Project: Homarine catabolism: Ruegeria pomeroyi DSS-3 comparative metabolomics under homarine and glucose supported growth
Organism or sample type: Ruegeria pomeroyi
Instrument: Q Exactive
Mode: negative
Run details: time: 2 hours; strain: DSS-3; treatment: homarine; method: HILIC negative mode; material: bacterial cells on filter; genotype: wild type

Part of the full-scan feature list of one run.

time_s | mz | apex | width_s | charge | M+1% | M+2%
1328 | 112.9844 | 4.5e5 | 7 | - | - | -
1332 | 90.9701 | 8.1e5 | 17 | - | - | -
1334 | 74.9926 | 6.0e5 | 17 | - | - | -
1338 | 122.0348 | 4.8e5 | 21 | - | - | -
1339 | 131.0353 | 3.8e5 | 26 | - | - | -
1350 | 68.0129 | 7.6e5 | 8 | - | - | -
1350 | 82.0286 | 4.9e5 | 16 | - | - | -
1353 | 80.9639 | 5.2e5 | 10 | - | - | -
1355 | 61.9871 | 7.5e5 | 65 | - | - | -
1358 | 91.0289 | 7.5e5 | 7 | - | - | -
1358 | 112.9844 | 5.3e5 | 42 | - | - | -
1358 | 81.0446 | 5.1e5 | 17 | - | - | -
1359 | 80.9639 | 4.6e5 | 7 | - | - | -
1362 | 91.0289 | 7.7e5 | 4 | - | - | -
1363 | 90.9701 | 8.4e5 | 26 | - | - | -
1368 | 91.0289 | 9.5e5 | 11 | - | - | -
1368 | 92.0242 | 6.6e5 | 27 | - | - | -
1369 | 90.9701 | 8.6e5 | 6 | - | - | -
1370 | 81.0446 | 4.8e5 | 10 | - | - | -
1374 | 131.0353 | 3.6e5 | 24 | - | - | -
1374 | 80.9639 | 6.0e5 | 45 | - | - | -
1375 | 74.9926 | 7.1e5 | 38 | - | - | -
1376 | 65.0132 | 6.7e5 | 18 | - | - | -
1378 | 125.0345 | 4.1e5 | 15 | - | - | -
1380 | 98.0235 | 5.3e5 | 23 | - | - | -
1380 | 108.0191 | 3.7e5 | 11 | - | - | -
1381 | 107.0239 | 5.9e5 | 23 | - | - | -
1381 | 94.9918 | 5.6e5 | 32 | - | - | -
1383 | 90.9701 | 1.1e6 | 17 | - | - | -
1383 | 61.9871 | 6.4e5 | 27 | - | - | -
1386 | 81.0446 | 5.6e5 | 20 | - | - | -
1390 | 90.9701 | 1.2e6 | 5 | - | - | -
1391 | 65.0133 | 1.2e6 | 18 | - | - | -
1391 | 82.0286 | 1.2e6 | 28 | - | - | -
1391 | 98.0235 | 9.7e5 | 11 | - | - | -
1391 | 66.0085 | 9.4e5 | 21 | - | - | -
1391 | 86.0235 | 7.1e5 | 29 | - | - | -
1391 | 111.0552 | 3.2e5 | 34 | - | - | -
1393 | 134.0349 | 8.8e5 | 25 | - | - | -
1397 | 137.0346 | 5.4e5 | 20 | - | - | -
1398 | 105.0446 | 6.0e5 | 37 | - | - | -
1398 | 121.0396 | 5.9e5 | 32 | - | - | -
1398 | 111.0188 | 5.6e5 | 18 | - | - | -
1398 | 75.0075 | 5.0e5 | 90 | - | - | -
1399 | 74.9926 | 8.5e5 | 47 | - | - | -
1403 | 92.0242 | 1.0e6 | 6 | - | - | -
1403 | 99.0188 | 6.5e5 | 21 | - | - | -
1404 | 95.0239 | 1.0e6 | 24 | - | - | -
1404 | 97.0395 | 6.0e5 | 24 | - | - | -
1404 | 75.0075 | 4.9e5 | 4 | - | - | -
1404 | 134.0349 | 1.0e6 | 11 | - | - | -
1404 | 121.0396 | 6.8e5 | 5 | - | - | -
1404 | 120.0556 | 5.4e5 | 45 | - | - | -
1407 | 61.9871 | 6.9e5 | 6 | - | - | -
1408 | 86.0235 | 9.0e5 | 15 | - | - | -
1410 | 90.9701 | 1.1e6 | 10 | - | - | -
1410 | 97.0395 | 7.3e5 | 5 | - | - | -
1410 | 119.0239 | 7.3e5 | 22 | - | - | -
1411 | 124.0505 | 6.8e5 | 30 | - | - | -
1411 | 133.0509 | 5.3e5 | 39 | - | - | -
1415 | 82.0286 | 1.7e6 | 24 | - | - | -
1415 | 125.0345 | 1.3e6 | 18 | - | - | -
1415 | 145.0510 | 1.3e6 | 112 | - | - | -
1415 | 121.0508 | 6.8e5 | 115 | - | - | -
1415 | 131.0353 | 6.7e5 | 114 | - | - | -
1415 | 82.0398 | 5.0e5 | 32 | - | - | -
1416 | 96.0079 | 9.0e5 | 18 | - | - | -
1416 | 140.0455 | 8.6e5 | 20 | - | - | -
1418 | 90.9701 | 1.3e6 | 6 | - | - | -
1418 | 76.9868 | 9.9e5 | 15 | - | - | -
1418 | 61.9871 | 9.4e5 | 8 | - | - | -
1418 | 105.0446 | 9.1e5 | 19 | - | - | -
1418 | 80.9639 | 9.0e5 | 17 | - | - | -
1418 | 132.0557 | 1.8e6 | 46 | - | - | -
1418 | 97.0395 | 1.0e6 | 8 | - | - | -
1419 | 147.0667 | 3.6e5 | 112 | - | - | -
1420 | 81.0446 | 9.4e5 | 22 | - | - | -
1423 | 73.0157 | 9.5e5 | 12 | - | - | -
1424 | 90.9701 | 1.2e6 | 7 | - | - | -
1424 | 74.0235 | 1.1e6 | 21 | - | - | -
1424 | 75.0075 | 9.4e5 | 21 | - | - | -
1424 | 94.9918 | 7.5e5 | 48 | - | - | -
1425 | 97.0395 | 9.8e5 | 7 | - | - | -
1426 | 107.0351 | 2.3e6 | 116 | - | - | -
1426 | 95.0239 | 1.8e6 | 21 | - | - | -
1426 | 124.0505 | 9.7e5 | 15 | - | - | -
1427 | 65.9973 | 1.6e6 | 20 | - | - | -
1427 | 80.9640 | 1.1e6 | 12 | - | - | -
1428 | 76.9868 | 1.6e6 | 11 | - | - | -
1428 | 90.9701 | 1.3e6 | 4 | - | - | -
1428 | 75.0075 | 1.2e6 | 4 | - | - | -
1429 | 66.0085 | 1.9e6 | 18 | - | - | -
1429 | 113.0345 | 1.2e6 | 24 | - | - | -
1429 | 110.0236 | 4.9e5 | 21 | - | - | -
1430 | 99.0187 | 1.6e6 | 7 | - | - | -
1430 | 61.9871 | 9.4e5 | 4 | - | - | -
1431 | 74.9926 | 7.7e5 | 10 | - | - | -
1434 | 94.9918 | 7.4e5 | 25 | - | - | -
1434 | 100.0028 | 6.7e5 | 30 | - | - | -
1435 | 96.0079 | 1.4e6 | 19 | - | - | -
1435 | 61.0006 | 3.4e5 | 71 | - | - | -
1436 | 95.0239 | 2.1e6 | 14 | - | - | -
1436 | 132.0557 | 1.6e6 | 24 | - | - | -
1436 | 130.0400 | 6.8e5 | 98 | - | - | -
1440 | 61.9874 | 9.6e5 | 5 | - | - | -
1442 | 65.9973 | 2.0e6 | 17 | - | - | -
1442 | 74.0235 | 1.8e6 | 20 | - | - | -
1442 | 90.9701 | 1.5e6 | 22 | - | - | -
1442 | 73.0157 | 1.3e6 | 20 | - | - | -
1442 | 93.0082 | 1.3e6 | 47 | - | - | -
1442 | 97.0395 | 1.3e6 | 17 | - | - | -
1442 | 119.0240 | 1.3e6 | 35 | - | - | -
1442 | 138.0299 | 1.1e6 | 38 | - | - | -
1442 | 175.0618 | 1.1e6 | 94 | - | - | -
1442 | 123.0553 | 8.3e5 | 92 | - | - | -
1442 | 112.9844 | 7.8e5 | 55 | - | - | -
1442 | 160.0508 | 6.4e5 | 93 | - | - | -
1442 | 187.0619 | 5.9e5 | 77 | - | - | -
1442 | 133.0509 | 5.6e5 | 76 | - | - | -
1442 | 67.0289 | 5.5e5 | 36 | - | - | -
1443 | 109.0396 | 8.4e6 | 90 | - | - | -
1443 | 106.0399 | 7.9e6 | 114 | - | - | -
1443 | 95.0239 | 2.6e6 | 7 | - | - | -
1443 | 148.0507 | 2.3e6 | 96 | - | - | -
1443 | 82.0286 | 2.3e6 | 29 | - | - | -
1443 | 121.0396 | 1.7e6 | 35 | - | - | -
1443 | 137.0346 | 1.6e6 | 9 | - | - | -
1443 | 72.9919 | 1.5e6 | 22 | - | - | -
1443 | 163.0617 | 1.2e6 | 98 | - | - | -
1443 | 124.0505 | 1.1e6 | 27 | 1 | 9 | 6
1443 | 139.0503 | 1.0e6 | 51 | - | - | -
1443 | 111.0552 | 7.3e5 | 92 | - | - | -
1443 | 110.0236 | 6.6e5 | 29 | - | - | -
1445 | 80.9640 | 9.6e5 | 12 | - | - | -
1445 | 138.0663 | 5.4e5 | 94 | - | - | -
1445 | 135.0302 | 5.0e5 | 61 | - | - | -
1446 | 120.0556 | 7.6e5 | 90 | 1 | 9 | -
1447 | 110.0351 | 1.1e6 | 7 | - | - | -
1447 | 146.0350 | 7.4e5 | 86 | - | - | -
1450 | 119.0239 | 1.4e6 | 15 | - | - | -
1451 | 94.9794 | 2.8e6 | 30 | - | - | -
1452 | 96.0079 | 1.9e6 | 17 | - | - | -
1452 | 75.0075 | 1.7e6 | 25 | - | - | -
1452 | 72.9919 | 1.3e6 | 6 | - | - | -
1452 | 76.0028 | 7.9e5 | 39 | - | - | -
1453 | 121.0396 | 1.5e6 | 11 | - | - | -
1453 | 127.0502 | 7.5e5 | 46 | - | - | -
1456 | 72.9919 | 1.3e6 | 4 | - | - | -
1460 | 121.0396 | 1.6e6 | 6 | - | - | -
1460 | 72.9919 | 1.6e6 | 5 | - | - | -
1460 | 123.0189 | 1.2e6 | 45 | - | - | -
1462 | 93.0082 | 1.2e6 | 19 | - | - | -
1463 | 100.9981 | 4.0e5 | 7 | - | - | -
1465 | 73.0157 | 1.8e6 | 22 | - | - | -
1465 | 80.9639 | 1.1e6 | 4 | - | - | -
1467 | 90.9701 | 1.4e6 | 13 | - | - | -
1467 | 119.0239 | 1.3e6 | 5 | - | - | -
1467 | 110.0351 | 1.2e6 | 5 | - | - | -
1467 | 105.0446 | 9.2e5 | 4 | - | - | -
1468 | 85.0031 | 1.1e6 | 35 | - | - | -
1471 | 96.0079 | 2.2e6 | 19 | - | - | -
1471 | 123.0189 | 1.2e6 | 16 | - | - | -
1471 | 76.0028 | 8.1e5 | 13 | - | - | -
1471 | 112.0029 | 5.8e5 | 38 | - | - | -
1471 | 97.0031 | 5.5e5 | 40 | - | - | -
1472 | 139.0503 | 1.0e6 | 35 | - | - | -
1472 | 127.0502 | 9.3e5 | 20 | - | - | -
1472 | 80.9639 | 9.0e5 | 7 | - | - | -
1472 | 168.0407 | 5.7e5 | 73 | - | - | -
1472 | 85.0395 | 5.2e5 | 74 | - | - | -
1472 | 167.0566 | 3.3e5 | 66 | - | - | -
1473 | 74.0235 | 2.2e6 | 29 | - | - | -
1475 | 65.9973 | 2.4e6 | 35 | - | - | -
1475 | 75.0075 | 2.3e6 | 26 | - | - | -
1475 | 113.0345 | 2.2e6 | 66 | - | - | -
1475 | 72.9919 | 1.7e6 | 15 | - | - | -
1475 | 119.0240 | 1.4e6 | 12 | - | - | -
1475 | 90.9701 | 1.3e6 | 9 | - | - | -
1475 | 69.0163 | 4.0e5 | 60 | - | - | -
1476 | 136.0506 | 3.5e6 | 90 | - | - | -
1476 | 94.0286 | 8.6e5 | 86 | - | - | -
1476 | 153.0297 | 6.5e5 | 45 | - | - | -
1477 | 85.0031 | 1.1e6 | 5 | - | - | -
1477 | 151.0504 | 5.6e5 | 86 | - | - | -
1479 | 73.0157 | 2.2e6 | 21 | - | - | -
1479 | 80.9640 | 1.2e6 | 20 | - | - | -
1481 | 94.9794 | 3.0e6 | 12 | - | - | -
1481 | 69.0082 | 1.9e6 | 52 | - | - | -
1481 | 72.9919 | 1.7e6 | 7 | - | - | -
1481 | 81.0446 | 1.1e6 | 75 | - | - | -
1481 | 153.0297 | 6.5e5 | 20 | - | - | -
1481 | 154.0613 | 6.0e5 | 75 | - | - | -
1482 | 83.0239 | 1.1e7 | 77 | - | - | -
1482 | 68.0130 | 9.8e6 | 75 | - | - | -
1482 | 98.0235 | 4.7e6 | 60 | - | - | -
1482 | 107.0239 | 3.3e6 | 66 | - | - | -
1482 | 91.0289 | 3.2e6 | 93 | - | - | -
1482 | 95.0239 | 2.9e6 | 53 | - | - | -
1482 | 125.0346 | 2.9e6 | 76 | - | - | -
1482 | 86.0235 | 2.8e6 | 77 | - | - | -
1482 | 92.0242 | 2.8e6 | 86 | - | - | -
1482 | 66.0085 | 2.4e6 | 26 | - | - | -
1482 | 108.0192 | 2.0e6 | 63 | - | - | -
1482 | 121.0396 | 1.7e6 | 20 | - | - | -
1482 | 114.0185 | 1.6e6 | 52 | - | - | -
1482 | 119.0239 | 1.6e6 | 4 | - | - | -
1482 | 110.0348 | 1.4e6 | 33 | - | - | -
1482 | 85.0031 | 1.2e6 | 9 | - | - | -
1482 | 141.0296 | 9.3e5 | 32 | 1 | 7 | -
1482 | 110.0236 | 8.3e5 | 28 | - | - | -
1482 | 126.0298 | 7.2e5 | 70 | - | - | -
1482 | 84.0191 | 7.0e5 | 82 | - | - | -
1482 | 87.0075 | 6.4e5 | 61 | - | - | -
1482 | 67.0289 | 6.1e5 | 55 | - | - | -
1482 | 115.0138 | 6.1e5 | 61 | - | - | -
1482 | 127.0138 | 5.1e5 | 67 | - | - | -
1483 | 111.0188 | 2.6e6 | 66 | - | - | -
1483 | 164.0457 | 1.4e6 | 75 | - | - | -
1483 | 127.0502 | 9.0e5 | 20 | - | - | -
1483 | 161.0460 | 7.1e5 | 90 | - | - | -
1483 | 129.0295 | 6.9e5 | 67 | - | - | -
1483 | 143.0453 | 5.3e5 | 60 | - | - | -
1483 | 136.0142 | 3.4e5 | 60 | - | - | -
1483 | 97.0395 | 1.7e6 | 55 | - | - | -
1483 | 140.0456 | 1.2e6 | 78 | - | - | -
1483 | 110.0429 | 5.0e5 | 90 | - | - | -
1483 | 116.0342 | 4.4e5 | 60 | - | - | -
1484 | 102.0185 | 6.9e5 | 59 | - | - | -
1488 | 69.0082 | 1.6e6 | 5 | - | - | -
1488 | 112.0392 | 5.3e5 | 76 | - | - | -
1488 | 84.0272 | 4.1e5 | 75 | - | - | -
1489 | 94.9794 | 2.5e6 | 8 | - | - | -
1489 | 74.0235 | 2.4e6 | 20 | 1 | 3 | -
1489 | 121.0397 | 1.7e6 | 15 | - | - | -
1489 | 138.0299 | 1.3e6 | 46 | - | - | -
1489 | 120.0192 | 8.4e5 | 71 | - | - | -
1489 | 82.0398 | 6.0e5 | 79 | - | - | -
1489 | 101.0345 | 5.3e5 | 60 | - | - | -
1490 | 82.0286 | 2.4e6 | 48 | - | - | -
1490 | 76.0028 | 8.6e5 | 27 | - | - | -
1491 | 108.0192 | 2.0e6 | 14 | - | - | -
1491 | 152.0456 | 1.5e6 | 78 | - | - | -
1491 | 124.0505 | 1.1e6 | 43 | - | - | -
1491 | 112.0029 | 7.5e5 | 27 | - | - | -
1491 | 194.0566 | 3.7e5 | 33 | - | - | -
1491 | 154.0249 | 3.5e5 | 51 | - | - | -
1492 | 150.0300 | 1.2e6 | 77 | - | - | -
1492 | 87.0188 | 4.6e5 | 63 | - | - | -
1493 | 126.0186 | 5.3e5 | 60 | - | - | -
1494 | 94.9794 | 2.5e6 | 6 | - | - | -
1494 | 134.0350 | 2.2e6 | 90 | - | - | -
1494 | 123.0189 | 1.3e6 | 20 | - | - | -
1494 | 132.0557 | 1.2e6 | 35 | - | - | -
1494 | 178.0615 | 6.5e5 | 86 | - | - | -
1494 | 193.0725 | 5.2e5 | 86 | - | - | -
1494 | 89.0133 | 3.2e5 | 76 | - | - | -
1494 | 99.0188 | 2.6e6 | 51 | - | - | -
1494 | 96.0079 | 2.5e6 | 26 | - | - | -
1494 | 137.0347 | 2.0e6 | 49 | - | - | -
1494 | 119.0240 | 1.5e6 | 15 | - | - | -
1494 | 93.0082 | 1.4e6 | 24 | - | - | -
1494 | 114.0185 | 1.4e6 | 7 | - | - | -
1494 | 105.0446 | 9.2e5 | 30 | - | - | -
1494 | 110.0236 | 8.1e5 | 11 | - | - | -
1494 | 94.0035 | 7.6e5 | 67 | - | - | -
1494 | 90.0085 | 7.6e5 | 76 | - | - | -
1494 | 133.0397 | 6.6e5 | 86 | - | - | -
1494 | 135.0190 | 6.5e5 | 59 | - | - | -
1494 | 116.0243 | 5.0e5 | 86 | - | - | -
1495 | 122.0349 | 4.3e6 | 86 | - | - | -
1495 | 61.9874 | 1.0e6 | 5 | - | - | -
1495 | 118.0399 | 7.8e5 | 96 | - | - | -
1495 | 135.0302 | 5.8e5 | 21 | - | - | -
1495 | 128.0342 | 5.5e5 | 67 | - | - | -
1495 | 96.0191 | 3.4e5 | 67 | - | - | -
1496 | 62.9961 | 3.1e6 | 6 | - | - | -
1497 | 82.0286 | 2.4e6 | 3 | - | - | -
